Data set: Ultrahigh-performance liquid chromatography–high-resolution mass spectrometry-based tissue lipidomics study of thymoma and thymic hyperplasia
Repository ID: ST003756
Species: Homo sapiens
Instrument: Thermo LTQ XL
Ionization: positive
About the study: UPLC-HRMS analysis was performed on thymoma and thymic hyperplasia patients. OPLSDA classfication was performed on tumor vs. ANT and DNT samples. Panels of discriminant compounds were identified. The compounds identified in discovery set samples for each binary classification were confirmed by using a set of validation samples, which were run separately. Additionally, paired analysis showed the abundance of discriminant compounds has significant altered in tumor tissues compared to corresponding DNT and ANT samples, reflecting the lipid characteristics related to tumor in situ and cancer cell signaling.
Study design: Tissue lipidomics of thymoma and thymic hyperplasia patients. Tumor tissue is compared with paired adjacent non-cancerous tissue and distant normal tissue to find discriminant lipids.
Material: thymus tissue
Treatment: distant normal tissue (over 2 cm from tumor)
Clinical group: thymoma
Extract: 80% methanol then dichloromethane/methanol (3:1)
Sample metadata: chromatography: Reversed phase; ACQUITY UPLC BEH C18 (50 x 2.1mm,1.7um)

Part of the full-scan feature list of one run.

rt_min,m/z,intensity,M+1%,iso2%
2.75,384.356,9.1e3,24,-
2.78,125.986,5.1e4,-,-
2.78,480.403,5.2e3,-,-
2.78,508.434,4.4e3,-,-
2.80,152.070,7.8e3,-,-
2.86,642.435,1.0e4,34,-
2.86,670.466,9.0e3,-,-
2.88,104.070,1.2e4,-,-
2.88,199.965,5.0e3,-,-
2.89,424.332,7.9e3,23,-
2.91,114.091,9.2e3,-,-
2.91,447.382,5.3e3,-,-
2.91,378.373,3.8e3,-,-
2.93,265.008,1.0e4,-,-
2.93,671.469,5.4e3,-,-
2.93,384.370,3.9e3,-,-
2.93,384.323,3.3e3,-,-
2.97,268.076,3.6e3,-,-
2.98,578.440,3.8e3,-,-
3.00,354.373,4.5e4,14,-
3.00,698.497,5.1e3,43,-
3.00,429.482,3.0e3,-,-
3.02,429.391,5.0e3,-,-
3.04,384.374,3.1e3,-,-
3.06,212.149,4.5e3,-,-
3.07,123.091,6.6e3,-,-
3.11,536.502,4.9e3,-,-
3.11,117.138,3.5e3,-,-
3.15,218.061,4.7e3,-,-
3.16,429.420,5.6e3,-,-
3.16,385.340,3.5e3,-,-
3.20,223.149,1.0e4,-,-
3.20,144.102,9.6e3,-,-
3.20,218.139,7.0e3,-,-
3.20,199.968,5.1e3,-,-
3.20,146.117,4.1e3,-,-
3.20,570.442,3.4e3,-,-
3.20,273.494,3.2e3,-,-
3.20,429.470,3.1e3,-,-
3.22,141.138,3.3e3,-,-
